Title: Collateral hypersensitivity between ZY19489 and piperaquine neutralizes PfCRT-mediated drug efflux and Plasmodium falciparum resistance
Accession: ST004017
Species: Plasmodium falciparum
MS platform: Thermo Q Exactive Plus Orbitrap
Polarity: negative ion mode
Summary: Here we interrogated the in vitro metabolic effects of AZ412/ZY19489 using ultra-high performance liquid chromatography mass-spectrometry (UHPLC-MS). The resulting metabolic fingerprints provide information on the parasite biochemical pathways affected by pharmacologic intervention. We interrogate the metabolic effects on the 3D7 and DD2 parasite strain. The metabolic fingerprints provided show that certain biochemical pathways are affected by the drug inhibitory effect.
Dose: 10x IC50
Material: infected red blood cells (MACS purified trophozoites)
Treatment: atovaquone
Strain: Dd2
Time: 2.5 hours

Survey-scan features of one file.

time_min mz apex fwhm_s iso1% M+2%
20.18 343.297 8.5e4 7 - -
20.18 410.303 8.4e4 11 - -
20.18 494.397 7.7e4 2 - -
20.18 489.298 6.9e4 13 - -
20.19 299.190 6.3e5 5 18 32
20.19 426.877 5.5e5 4 - -
20.19 486.898 4.2e5 4 - -
20.19 355.297 4.0e5 5 20 -
20.19 432.868 3.7e5 4 - -
20.19 492.890 2.7e5 4 - -
20.19 418.293 2.1e5 5 - -
20.19 318.905 1.8e5 5 - -
20.19 466.848 1.6e5 5 - -
20.19 316.908 1.6e5 4 - -
20.19 333.196 1.0e5 5 - -
20.19 320.902 9.0e4 2 - -
20.19 276.054 8.2e4 19 - -
20.19 457.329 8.2e4 18 - -
20.19 434.865 7.9e4 3 - -
20.19 491.870 7.5e4 3 - -
20.19 318.229 7.0e4 2 - -
20.20 334.180 1.9e5 7 - -
20.20 464.851 1.4e5 5 - -
20.20 293.143 7.4e4 4 - -
20.20 467.386 7.2e4 5 - -
20.20 387.251 7.1e4 3 - -
20.21 266.213 4.2e5 17 20 -
20.21 425.339 3.2e5 9 27 -
20.21 635.549 2.5e5 5 45 -
20.21 406.261 2.3e5 37 - -
20.21 402.266 2.3e5 10 - -
20.21 441.370 2.1e5 6 - -
20.21 548.444 1.2e5 4 - -
20.21 422.311 8.0e4 6 - -
20.21 415.355 7.6e4 5 - -
20.22 262.038 3.3e5 38 - -
20.22 402.343 3.2e5 14 - -
20.22 476.357 2.8e5 6 - -
20.22 390.249 2.2e5 5 - -
20.22 364.261 1.5e5 6 - -
20.22 497.397 1.3e5 9 - -
20.22 389.252 1.1e5 3 - -
20.22 355.269 1.1e5 6 - -
20.22 255.197 1.0e5 21 - -
20.22 306.046 9.1e4 22 - -
20.22 493.402 7.8e4 3 - -
20.22 416.245 7.4e4 7 - -
20.22 448.272 6.9e4 15 - -
20.23 477.353 5.5e5 5 24 -
20.23 254.249 1.6e5 6 - -
20.24 427.282 6.9e5 11 20 -
20.24 262.182 6.6e5 6 22 -
20.24 265.181 5.1e5 5 18 -
20.24 337.287 3.8e5 5 19 -
20.24 515.332 2.8e5 5 26 -
20.24 433.346 2.2e5 7 - -
20.24 455.314 1.8e5 48 - -
20.24 447.287 1.5e5 63 - -
20.24 448.308 1.4e5 6 - -
20.24 514.336 1.3e5 3 - -
20.24 436.319 8.3e4 11 - -
20.24 416.302 8.1e4 3 - -
20.24 311.198 7.4e4 3 - -
20.25 264.164 2.2e5 4 - -
20.25 373.263 1.6e5 5 - -
20.25 546.428 8.0e4 2 - -
20.26 654.544 6.3e5 5 40 -
20.26 451.319 3.3e5 24 30 -
20.26 450.306 2.0e5 13 - -
20.26 257.176 1.2e5 5 - -
20.26 692.524 1.2e5 2 - -
20.26 395.329 8.1e4 14 - -
20.26 565.423 2.4e5 4 33 -
20.26 567.439 2.1e5 5 - -
20.26 315.229 1.9e5 7 - -
20.26 425.259 1.6e5 8 - -
20.26 320.308 1.4e5 6 - -
20.26 278.148 1.3e5 7 - -
20.26 562.423 1.1e5 5 - -
20.26 313.079 1.0e5 3 - -
20.26 351.206 8.9e4 3 - -
20.26 304.169 7.9e4 3 - -
20.26 427.274 7.0e4 3 - -
20.27 439.355 4.4e5 7 25 -
20.27 509.360 3.1e5 6 40 -
20.27 411.360 1.3e5 21 - -
20.27 513.391 1.2e5 5 - -
20.27 362.230 1.2e5 5 - -
20.27 391.297 9.9e4 14 - -
20.27 380.329 9.7e4 5 - -
20.27 264.034 8.4e4 37 - -
20.27 375.251 8.2e4 4 - -
20.27 480.316 6.9e4 9 - -
20.28 465.370 4.9e5 5 27 -
20.28 328.250 4.1e5 11 21 -
20.28 296.224 3.4e5 15 - -
20.28 376.250 2.4e5 15 - -
20.28 365.318 2.0e5 5 - -
20.28 440.258 1.4e5 15 - -
20.28 454.355 1.2e5 5 - -
20.28 527.407 1.2e5 3 - -
20.28 491.313 1.1e5 57 - -
20.28 511.376 1.1e5 18 - -
20.28 269.213 1.0e5 7 - -
20.28 387.324 1.0e5 14 - -
20.28 459.288 1.0e5 60 - -
20.28 495.308 9.0e4 58 - -
20.28 333.232 8.7e4 7 - -
20.28 344.200 8.7e4 3 - -
20.28 331.233 8.1e4 7 - -
20.28 430.281 8.1e4 14 - -
20.28 440.302 7.9e4 7 - -
20.28 429.276 7.7e4 13 - -
20.28 837.743 7.6e4 2 - -
20.28 356.264 7.4e4 6 - -
20.28 441.261 7.4e4 11 - -
20.28 385.234 7.1e4 5 - -
20.29 372.287 4.2e5 5 21 -
20.29 288.218 3.8e5 6 - -
20.29 405.277 3.3e5 27 37 -
20.29 467.313 2.7e5 14 24 -
20.29 295.239 2.6e5 5 - -
20.29 351.302 1.7e5 5 - -
20.29 498.290 1.6e5 5 - -
20.29 431.292 1.6e5 18 - -
20.29 327.218 1.1e5 5 - -
20.29 388.227 1.1e5 14 - -
20.29 350.217 1.0e5 3 - -
20.29 332.201 9.3e4 3 - -
20.29 366.277 8.3e4 5 - -
20.29 377.295 7.6e4 7 - -
20.29 388.249 7.2e4 5 - -
20.29 389.246 7.2e4 7 - -
20.30 335.235 2.5e5 6 - -
20.30 308.200 1.1e5 4 - -
20.30 317.140 8.6e4 2 - -
20.31 644.961 5.2e5 5 - -
20.31 258.198 2.8e5 5 - -
20.31 439.274 1.8e5 6 - -
20.31 616.545 1.3e5 6 - -
20.31 349.222 1.2e5 8 - -
20.31 443.269 1.2e5 10 - -
20.31 350.307 1.1e5 4 - -
20.31 334.216 8.4e4 3 - -
20.31 273.227 8.2e4 3 - -
20.31 466.293 8.1e4 5 - -
20.31 493.402 7.7e4 54 - -
20.31 327.266 7.4e4 7 - -
20.32 361.272 7.1e5 5 21 -
20.32 320.200 5.6e5 9 - -
20.32 264.197 5.3e5 13 17 -
20.32 365.282 4.4e5 9 22 -
20.32 401.259 4.2e5 6 - -
20.32 479.386 4.1e5 7 31 -
20.32 492.407 2.1e5 13 34 -
20.32 322.198 2.0e5 9 - -
20.32 432.277 1.9e5 7 - -
20.32 436.271 1.6e5 67 - -
20.32 403.255 1.2e5 5 - -
20.32 408.324 1.1e5 7 - -
20.32 428.277 9.0e4 4 - -
20.32 301.250 8.9e4 3 - -
20.32 377.282 8.4e4 30 - -
20.32 408.296 8.1e4 7 - -
20.32 455.277 7.7e4 5 - -
20.32 398.219 7.7e4 3 - -
20.32 394.224 7.2e4 8 - -
20.33 537.428 8.4e4 3 - -
20.34 358.239 1.2e5 8 - -
20.34 373.235 7.9e4 7 - -
20.34 338.198 7.6e4 4 - -
20.34 397.238 7.4e4 3 - -
20.34 352.264 7.0e4 2 - -
20.35 310.239 5.9e5 5 19 -
20.35 464.303 4.6e5 6 27 28
20.35 469.365 2.8e5 20 29 -
20.35 263.166 2.4e5 6 - -
20.35 571.167 2.3e5 5 - -
20.35 368.201 1.7e5 5 - -
20.35 398.234 1.2e5 4 - -
20.35 321.204 9.9e4 7 - -
20.35 416.265 9.6e4 14 - -
20.35 426.323 9.4e4 5 - -
20.35 383.264 8.4e4 11 - -
20.35 489.276 7.8e4 3 - -
20.35 315.255 7.8e4 3 - -
20.36 281.224 3.2e5 6 - -
20.36 338.271 3.0e5 9 - -
20.36 268.229 1.0e5 6 - -
20.36 265.193 8.4e4 4 - -
20.37 465.298 5.4e5 6 24 -
20.37 294.208 3.4e5 6 - -
20.37 291.161 2.5e5 6 - -
20.37 361.250 2.1e5 8 - -
20.37 387.287 1.6e5 20 - -
20.37 415.261 7.9e4 25 - -
20.37 373.335 7.5e4 3 - -
20.38 294.244 2.5e5 5 - -
20.38 445.321 1.7e5 9 - -
20.38 370.345 1.7e5 5 - -
20.38 378.266 1.5e5 17 - -
20.38 367.213 1.3e5 5 - -
20.38 313.239 1.2e5 14 - -
20.38 254.249 9.5e4 3 - -
20.38 386.292 8.8e4 7 - -
20.38 476.357 8.6e4 2 - -
20.38 442.293 8.1e4 2 - -
20.38 429.253 8.1e4 6 - -
20.38 373.250 8.0e4 8 - -
20.39 448.308 5.8e5 5 30 -
20.39 453.298 3.9e5 10 25 -
20.39 424.344 2.8e5 7 26 -
20.39 484.376 2.5e5 6 - -
20.39 429.370 2.2e5 22 - -
20.39 285.208 2.2e5 5 - -
20.39 329.282 1.9e5 14 - -
20.39 760.515 1.8e5 96 - -
20.39 434.292 1.7e5 7 - -
20.39 556.470 1.6e5 7 - -
20.39 474.263 9.6e4 14 - -
20.39 275.166 9.3e4 4 - -
20.39 441.407 9.2e4 10 - -
20.39 503.314 8.4e4 54 - -
20.39 307.203 8.2e4 4 - -
20.39 508.413 8.1e4 3 - -
20.39 496.413 8.0e4 7 - -
20.39 523.376 7.3e4 10 - -
20.39 353.318 7.1e4 5 - -
20.40 332.201 2.0e5 5 - -
20.40 377.258 1.3e5 9 - -
20.40 460.333 1.0e5 4 - -
20.40 497.324 8.2e4 46 - -
20.41 405.254 2.0e5 9 - -
20.41 447.296 8.4e4 6 - -
20.42 465.370 5.1e5 6 31 -
20.42 370.264 4.7e5 5 18 45
20.42 334.287 1.5e5 6 - -
20.42 380.293 1.2e5 6 - -
20.42 430.301 9.8e4 14 - -
20.42 447.336 7.5e4 6 - -
20.43 413.104 4.3e5 5 22 -
20.43 412.271 4.3e5 7 23 -
20.43 385.344 2.4e5 9 - -
20.43 434.256 1.9e5 7 - -
20.43 386.271 1.3e5 9 - -
20.43 484.449 1.1e5 5 - -
20.43 473.125 1.0e5 2 - -
20.43 487.319 1.0e5 38 - -
20.43 343.297 8.8e4 5 - -
20.43 519.345 8.3e4 80 - -
20.43 286.239 8.1e4 13 - -
20.43 462.287 7.3e4 23 - -
20.43 398.275 7.1e4 8 - -
20.43 448.272 7.1e4 7 - -
20.44 408.277 5.7e5 7 24 -
20.44 387.243 4.6e5 10 17 30
20.44 446.292 3.2e5 9 - -
20.44 277.229 2.1e5 5 - -
20.44 341.282 1.1e5 13 - -
20.44 268.156 9.9e4 6 - -
20.44 330.266 8.9e4 6 - -
20.44 480.345 7.3e4 43 - -
20.44 359.271 7.1e4 5 - -
20.45 266.213 7.2e5 6 18 -
20.45 401.303 7.0e5 8 22 -
20.45 355.297 5.4e5 10 21 -
20.45 407.281 3.2e5 5 - -
20.45 302.190 2.3e5 5 - -
20.45 414.242 1.0e5 7 - -
20.45 836.547 9.2e4 68 - -
20.45 315.230 8.9e4 16 - -
20.45 761.519 8.6e4 74 - -
20.45 337.323 8.6e4 10 - -
20.45 398.211 8.1e4 5 - -
20.45 509.324 7.7e4 42 - -
20.45 386.211 7.2e4 8 - -
20.46 371.256 7.2e5 5 30 13
20.46 376.233 5.5e5 5 16 -
20.46 424.271 4.3e5 9 - -
20.46 390.266 3.8e5 10 24 -
20.46 537.428 2.9e5 4 28 -
20.46 309.255 2.9e5 5 - -
20.46 347.211 2.3e5 4 - -
20.46 345.232 2.1e5 5 - -
20.46 426.243 1.8e5 6 - -
20.46 481.365 1.3e5 8 - -
20.46 443.313 1.2e5 48 - -
20.46 257.213 1.1e5 9 - -
20.46 492.334 1.1e5 5 - -
20.46 467.302 1.0e5 4 - -
20.46 404.301 8.7e4 5 - -
20.46 411.259 7.6e4 3 - -
20.46 517.329 7.4e4 59 - -
20.46 347.229 7.2e4 2 - -
20.46 440.258 7.1e4 4 - -
20.46 313.222 6.9e4 5 - -
20.47 375.236 2.7e5 5 - -
20.47 388.282 7.9e4 3 - -
20.47 375.266 6.4e5 5 26 -
20.47 308.200 1.4e5 5 - -
20.48 272.223 6.9e5 5 18 -
20.48 439.274 6.3e5 5 25 28
20.48 461.303 3.8e5 7 28 -
20.48 391.256 3.8e5 7 27 -
20.48 416.277 3.4e5 6 - -
20.48 403.297 3.1e5 6 - -
20.48 466.293 2.1e5 5 - -
20.48 401.266 1.0e5 6 - -
20.48 425.275 1.0e5 10 - -
20.48 444.309 8.9e4 12 - -
20.48 459.300 8.9e4 10 - -
20.48 372.296 8.7e4 12 - -
20.48 624.497 8.4e4 3 - -
20.48 398.311 7.8e4 7 - -
20.48 399.360 7.1e4 8 - -
20.49 383.329 1.6e5 6 - -
20.49 529.348 1.2e5 6 - -
20.49 507.345 1.0e5 101 - -
20.49 486.392 9.0e4 15 - -
20.49 387.266 8.1e4 29 - -
20.49 267.197 7.0e4 3 - -
20.50 505.329 1.3e5 57 - -
20.50 401.282 1.1e5 39 - -
20.50 630.561 9.0e4 8 - -
20.50 346.224 8.4e4 5 - -
20.51 437.339 2.7e5 9 30 -
20.51 451.355 2.1e5 8 - -
20.51 360.219 1.6e5 10 - -
20.52 334.240 6.0e5 11 24 -
20.52 398.256 2.5e5 12 - -
20.52 305.176 1.9e5 5 - -
20.52 277.181 1.5e5 6 - -
20.52 410.303 8.4e4 12 - -
20.52 444.390 7.2e4 4 - -
20.53 419.256 7.2e4 6 - -
20.54 416.303 1.8e5 6 - -
20.54 466.318 8.4e4 15 - -
20.54 407.365 7.0e4 9 - -
20.54 486.428 6.9e4 4 - -
20.55 333.232 2.1e5 5 - -
20.55 257.166 1.1e5 4 - -
20.55 407.269 9.6e4 9 - -
20.55 436.319 9.4e4 13 - -
20.55 398.275 9.3e4 6 - -
20.55 619.437 7.6e4 2 - -
20.55 393.249 7.3e4 3 - -
20.55 544.470 6.9e4 6 - -
20.56 307.159 5.3e5 5 - -
20.56 262.182 4.4e5 5 17 -
20.56 466.366 3.0e5 5 27 -
20.56 422.292 2.8e5 24 27 -
20.56 297.255 1.4e5 5 - -
20.56 377.240 1.1e5 5 - -
20.56 417.298 1.0e5 20 - -
20.57 408.259 1.4e5 5 - -
20.57 525.428 9.7e4 9 - -
20.57 407.263 8.5e4 4 - -
20.58 465.334 5.0e5 10 27 -
20.58 420.277 4.1e5 15 25 -
20.58 385.272 3.9e5 8 16 -
20.58 375.243 3.5e5 5 - -
20.58 339.266 2.8e5 7 20 -
20.58 441.290 1.4e5 6 47 -
20.58 457.329 9.7e4 30 - -
20.58 694.959 8.0e4 3 - -
20.59 354.266 6.9e5 6 21 -
20.59 458.269 8.8e4 8 - -
20.59 372.232 8.2e4 10 - -
20.59 360.255 7.2e4 4 - -
20.60 465.298 5.5e5 6 28 -
20.60 455.423 5.2e5 13 28 -
20.60 336.255 3.7e5 12 22 -
20.60 298.239 2.3e5 8 - -
20.60 414.335 1.1e5 6 - -
20.60 364.262 9.3e4 5 - -
20.60 508.413 8.9e4 5 - -
20.60 337.209 8.4e4 9 - -
20.60 441.253 7.9e4 7 - -
20.60 381.313 7.1e4 8 - -
20.61 422.340 2.8e5 5 31 -
20.61 335.212 2.4e5 10 - -
20.61 554.455 1.2e5 12 - -
20.61 315.255 1.1e5 5 - -
20.61 482.313 1.0e5 8 - -
20.61 324.255 9.1e4 17 - -
20.63 469.402 3.4e5 11 - -
20.63 554.528 3.1e5 6 38 -
20.63 405.313 2.2e5 12 23 -
20.63 494.397 1.5e5 10 - -
20.63 257.213 7.8e4 4 - -
20.63 517.440 7.8e4 10 - -
20.63 473.303 7.8e4 47 - -
20.64 467.277 2.3e5 5 - -
20.64 491.350 1.2e5 67 - -
20.64 352.214 8.8e4 5 - -
20.64 380.293 8.2e4 5 - -
20.65 440.258 5.3e5 5 29 34
20.65 464.303 4.1e5 5 27 -
20.65 374.235 2.6e5 6 32 -
20.65 254.177 2.1e5 6 - -
